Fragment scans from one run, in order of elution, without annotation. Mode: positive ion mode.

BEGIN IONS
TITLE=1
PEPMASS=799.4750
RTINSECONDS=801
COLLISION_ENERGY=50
631.9142 913
555.4810 999
480.5315 814
END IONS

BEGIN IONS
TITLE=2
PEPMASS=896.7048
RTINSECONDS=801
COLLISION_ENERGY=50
891.8682 855
860.6718 797
845.2189 914
767.4496 933
712.7376 999
712.0684 933
609.1115 941
541.9972 871
522.0475 841
468.0435 827
457.3936 797
452.8206 930
430.2906 933
END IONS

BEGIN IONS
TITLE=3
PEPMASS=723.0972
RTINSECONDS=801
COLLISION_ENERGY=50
605.9084 836
170.3780 663
134.0903 599
110.0715 999
END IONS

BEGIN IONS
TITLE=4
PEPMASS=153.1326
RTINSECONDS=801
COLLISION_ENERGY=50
136.1064 240
89.0975 999
END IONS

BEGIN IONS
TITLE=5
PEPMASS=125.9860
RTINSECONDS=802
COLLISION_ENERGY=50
122.8919 451
117.1277 550
108.0446 999
84.9593 616
41.9721 459
END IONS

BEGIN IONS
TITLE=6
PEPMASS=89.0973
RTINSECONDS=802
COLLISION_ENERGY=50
89.0975 999
72.0809 106
63.0963 62
59.0594 141
END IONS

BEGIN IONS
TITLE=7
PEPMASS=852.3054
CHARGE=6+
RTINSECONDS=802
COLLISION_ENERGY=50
4740.9292 884
4630.9360 999
4079.3721 847
4053.1787 784
2837.9185 787
2668.7407 956
1847.3247 926
1802.2382 835
1249.6359 938
1056.5039 965
684.3423 872
536.6467 860
500.8712 877
466.8612 850
END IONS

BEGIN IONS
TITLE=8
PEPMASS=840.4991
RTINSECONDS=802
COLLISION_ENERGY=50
136.0761 133
129.1023 250
120.0806 317
110.0710 999
END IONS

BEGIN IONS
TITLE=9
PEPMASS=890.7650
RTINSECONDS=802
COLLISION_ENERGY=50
890.7611 999
866.5118 879
835.6219 535
767.4456 946
654.3563 715
637.5724 521
637.3223 561
554.2952 642
END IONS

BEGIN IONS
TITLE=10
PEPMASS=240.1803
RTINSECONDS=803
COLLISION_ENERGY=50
127.8967 983
86.9534 999
83.9993 989
53.9600 932
END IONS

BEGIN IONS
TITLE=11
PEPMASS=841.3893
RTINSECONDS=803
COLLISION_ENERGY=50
767.4524 999
667.3680 511
407.2097 552
END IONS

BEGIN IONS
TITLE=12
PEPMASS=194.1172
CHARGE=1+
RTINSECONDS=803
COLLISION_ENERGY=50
194.1169 625
135.0439 999
107.0494 132
58.0651 317
END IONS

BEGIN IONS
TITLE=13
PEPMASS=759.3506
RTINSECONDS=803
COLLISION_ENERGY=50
121.0377 283
120.0809 395
110.0718 999
86.0963 544
84.0806 650
END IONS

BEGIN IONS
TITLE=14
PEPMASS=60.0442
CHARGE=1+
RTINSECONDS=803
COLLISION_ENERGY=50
60.0443 999
43.0178 371
42.0337 23
END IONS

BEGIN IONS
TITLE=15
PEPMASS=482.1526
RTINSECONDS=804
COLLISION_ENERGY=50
375.1317 818
299.1873 912
218.7412 896
124.0393 999
92.5743 997
89.6321 891
81.1849 868
END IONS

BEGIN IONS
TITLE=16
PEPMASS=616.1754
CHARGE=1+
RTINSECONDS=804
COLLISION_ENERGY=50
616.1766 999
557.1603 602
498.1501 829
497.1421 389
483.1263 272
186.0681 109
END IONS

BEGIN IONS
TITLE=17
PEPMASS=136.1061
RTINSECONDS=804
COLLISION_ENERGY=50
136.1063 326
105.6766 30
103.2248 26
89.0975 999
53.3954 28
END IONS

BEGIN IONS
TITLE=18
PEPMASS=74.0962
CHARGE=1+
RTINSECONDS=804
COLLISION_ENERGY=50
74.0964 999
46.0650 107
END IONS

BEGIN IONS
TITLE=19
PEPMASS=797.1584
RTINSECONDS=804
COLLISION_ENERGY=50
767.4450 999
END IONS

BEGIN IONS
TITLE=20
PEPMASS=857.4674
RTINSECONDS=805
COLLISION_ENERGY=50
459.8883 466
193.8769 330
129.1023 999
120.0813 440
110.0713 908
END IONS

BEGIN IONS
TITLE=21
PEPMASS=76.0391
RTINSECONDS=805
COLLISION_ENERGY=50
76.0392 999
45.1460 880
END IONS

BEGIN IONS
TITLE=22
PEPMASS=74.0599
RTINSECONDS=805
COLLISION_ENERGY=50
74.0600 59
46.0651 999
END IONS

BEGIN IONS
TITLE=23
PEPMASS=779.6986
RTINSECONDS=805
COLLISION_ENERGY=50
727.2655 738
708.2743 783
641.9485 875
574.4117 999
508.5596 812
505.0225 878
491.8929 929
464.6632 708
457.3753 802
437.1982 741
434.6322 793
432.1525 787
END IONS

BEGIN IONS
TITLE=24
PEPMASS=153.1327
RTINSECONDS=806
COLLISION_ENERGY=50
153.1328 27
136.1063 221
89.0975 999
72.0713 21
59.0597 22
END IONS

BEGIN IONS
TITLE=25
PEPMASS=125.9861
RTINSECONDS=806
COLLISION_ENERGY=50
108.0443 999
94.9312 521
41.0338 533
END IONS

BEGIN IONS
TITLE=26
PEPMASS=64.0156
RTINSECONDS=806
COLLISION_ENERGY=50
44.9199 999
END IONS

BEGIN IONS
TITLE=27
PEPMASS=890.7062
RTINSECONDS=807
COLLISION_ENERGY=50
820.4969 538
767.4484 999
749.4398 550
743.3796 628
654.3642 958
515.3929 517
450.8283 461
END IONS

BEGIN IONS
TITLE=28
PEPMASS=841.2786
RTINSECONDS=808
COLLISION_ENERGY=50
820.4904 750
810.5954 775
795.4127 696
767.4484 999
708.3643 605
654.3599 817
553.3215 939
439.7755 688
END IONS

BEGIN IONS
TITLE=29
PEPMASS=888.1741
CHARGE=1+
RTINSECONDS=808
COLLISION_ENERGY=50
358.5756 856
259.0840 885
236.0771 999
112.7122 863
105.1936 846
100.7569 869
94.5943 911
END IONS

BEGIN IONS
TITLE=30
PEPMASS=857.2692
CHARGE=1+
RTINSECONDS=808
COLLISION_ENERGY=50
345.3735 417
129.1027 650
110.0717 999
104.0529 430
END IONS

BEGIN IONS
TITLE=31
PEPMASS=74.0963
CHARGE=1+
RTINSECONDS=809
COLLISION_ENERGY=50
74.0963 999
46.0650 102
END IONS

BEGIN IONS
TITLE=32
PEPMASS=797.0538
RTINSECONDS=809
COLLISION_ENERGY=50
654.3508 862
593.3401 999
END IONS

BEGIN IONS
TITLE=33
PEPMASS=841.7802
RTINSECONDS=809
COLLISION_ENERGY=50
768.4442 618
767.4341 999
763.1037 602
762.2908 592
732.3865 605
654.3600 807
END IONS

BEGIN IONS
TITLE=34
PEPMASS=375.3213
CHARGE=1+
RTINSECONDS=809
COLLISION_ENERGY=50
356.0442 796
313.3142 999
184.0387 989
52.0785 929
END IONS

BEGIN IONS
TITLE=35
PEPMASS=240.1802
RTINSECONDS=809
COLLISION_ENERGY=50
228.4342 999
199.5703 811
182.4939 824
65.9353 787
65.9212 774
END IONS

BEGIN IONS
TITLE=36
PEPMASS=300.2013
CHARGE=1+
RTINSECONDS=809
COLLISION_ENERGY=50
218.0199 824
66.4530 702
58.2576 999
50.5323 765
END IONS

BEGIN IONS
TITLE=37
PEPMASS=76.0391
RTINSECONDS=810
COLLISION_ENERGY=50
76.0392 999
63.2178 687
END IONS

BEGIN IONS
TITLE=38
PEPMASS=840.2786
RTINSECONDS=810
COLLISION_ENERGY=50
2747.0535 977
2293.5251 999
END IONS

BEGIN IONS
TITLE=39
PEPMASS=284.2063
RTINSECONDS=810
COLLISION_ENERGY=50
255.5719 909
170.2284 779
110.9620 971
94.3989 955
89.0600 999
86.7502 843
END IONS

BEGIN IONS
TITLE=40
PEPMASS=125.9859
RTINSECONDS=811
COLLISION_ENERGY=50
118.8787 629
108.0440 999
102.0922 601
84.9593 864
END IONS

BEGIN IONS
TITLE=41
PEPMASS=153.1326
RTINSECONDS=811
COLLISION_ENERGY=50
136.1076 137
133.1705 124
89.0973 999
END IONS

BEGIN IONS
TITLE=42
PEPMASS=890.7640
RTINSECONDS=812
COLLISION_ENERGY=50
849.4640 430
767.4453 999
654.3589 707
638.8704 360
634.3387 331
553.3083 586
END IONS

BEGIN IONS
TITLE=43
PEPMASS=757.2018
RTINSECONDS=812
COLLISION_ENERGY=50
755.1483 999
END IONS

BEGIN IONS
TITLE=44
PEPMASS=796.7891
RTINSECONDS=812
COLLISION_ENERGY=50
2247.8608 999
816.7648 926
END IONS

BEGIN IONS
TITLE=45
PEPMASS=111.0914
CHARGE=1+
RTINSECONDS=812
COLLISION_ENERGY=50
111.0915 999
70.0651 167
END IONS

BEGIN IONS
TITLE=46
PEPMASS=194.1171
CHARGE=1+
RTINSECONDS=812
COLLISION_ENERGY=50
194.1173 445
135.0441 999
107.0493 197
96.0703 58
58.0652 254
END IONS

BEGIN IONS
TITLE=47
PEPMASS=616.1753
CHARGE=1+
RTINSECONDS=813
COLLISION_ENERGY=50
616.1774 999
557.1669 905
498.1457 863
497.1423 500
360.7746 143
209.1765 172
159.8090 151
END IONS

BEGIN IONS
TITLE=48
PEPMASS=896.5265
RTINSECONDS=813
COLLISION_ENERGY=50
896.5248 999
400.1658 896
END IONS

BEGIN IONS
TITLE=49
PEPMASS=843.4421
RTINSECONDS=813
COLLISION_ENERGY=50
738.1701 852
716.3795 999
419.1054 695
END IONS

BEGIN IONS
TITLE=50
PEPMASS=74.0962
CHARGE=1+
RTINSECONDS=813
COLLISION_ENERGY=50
74.0964 999
46.0651 110
END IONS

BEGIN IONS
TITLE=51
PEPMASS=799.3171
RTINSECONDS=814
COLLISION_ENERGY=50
796.7508 787
766.1922 883
755.3182 642
749.1946 801
729.1414 866
629.7900 740
553.1686 802
540.8329 661
527.2923 848
462.5908 816
453.0925 784
448.2796 737
446.0369 999
425.4593 800
END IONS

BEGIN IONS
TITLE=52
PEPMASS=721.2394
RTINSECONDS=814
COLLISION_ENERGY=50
120.0807 272
110.0709 999
86.0966 444
84.0808 535
END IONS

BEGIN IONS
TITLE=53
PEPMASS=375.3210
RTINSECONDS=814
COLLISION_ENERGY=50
169.3435 956
132.0484 835
123.5962 999
118.1181 921
74.5069 952
54.6953 875
END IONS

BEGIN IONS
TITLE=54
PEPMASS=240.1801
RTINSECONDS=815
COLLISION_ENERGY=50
228.4278 999
178.6342 722
174.7583 864
140.9433 742
95.1188 766
91.8440 779
71.2772 868
68.2086 719
END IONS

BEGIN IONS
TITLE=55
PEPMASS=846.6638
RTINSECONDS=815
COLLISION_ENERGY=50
843.4558 818
841.1697 999
835.2468 710
757.5237 880
736.3776 800
735.3118 727
723.3941 820
632.3356 703
458.1126 770
448.9452 829
414.0334 685
END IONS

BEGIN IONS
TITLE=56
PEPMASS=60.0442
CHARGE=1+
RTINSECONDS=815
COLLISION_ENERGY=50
60.0443 999
43.0178 347
42.0338 21
END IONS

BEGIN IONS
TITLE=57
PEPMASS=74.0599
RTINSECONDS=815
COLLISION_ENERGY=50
74.0599 58
46.0651 999
END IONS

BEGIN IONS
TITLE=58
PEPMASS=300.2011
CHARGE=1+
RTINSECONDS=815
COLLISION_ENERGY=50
119.4425 778
111.1522 999
109.4261 867
75.0616 874
68.2482 995
END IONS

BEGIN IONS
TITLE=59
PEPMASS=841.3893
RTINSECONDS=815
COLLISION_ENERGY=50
767.4533 999
736.9249 375
654.3580 681
637.3207 357
569.3146 359
553.3098 410
514.2804 372
484.2939 346
467.1859 363
END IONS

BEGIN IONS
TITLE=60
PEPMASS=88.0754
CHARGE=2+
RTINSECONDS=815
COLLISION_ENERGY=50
142.8691 80
88.0755 999
71.0491 135
70.3819 76
70.0650 444
67.1322 86
58.3833 76
49.1007 88
46.4396 110
43.0179 164
END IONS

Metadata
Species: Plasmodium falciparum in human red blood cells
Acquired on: Thermo Orbitrap Exploris 240
Treatment: vehicle (DMSO)
Strain: PfD7-GFP
Material: red blood cells
Time: 12 h
Health: infected
This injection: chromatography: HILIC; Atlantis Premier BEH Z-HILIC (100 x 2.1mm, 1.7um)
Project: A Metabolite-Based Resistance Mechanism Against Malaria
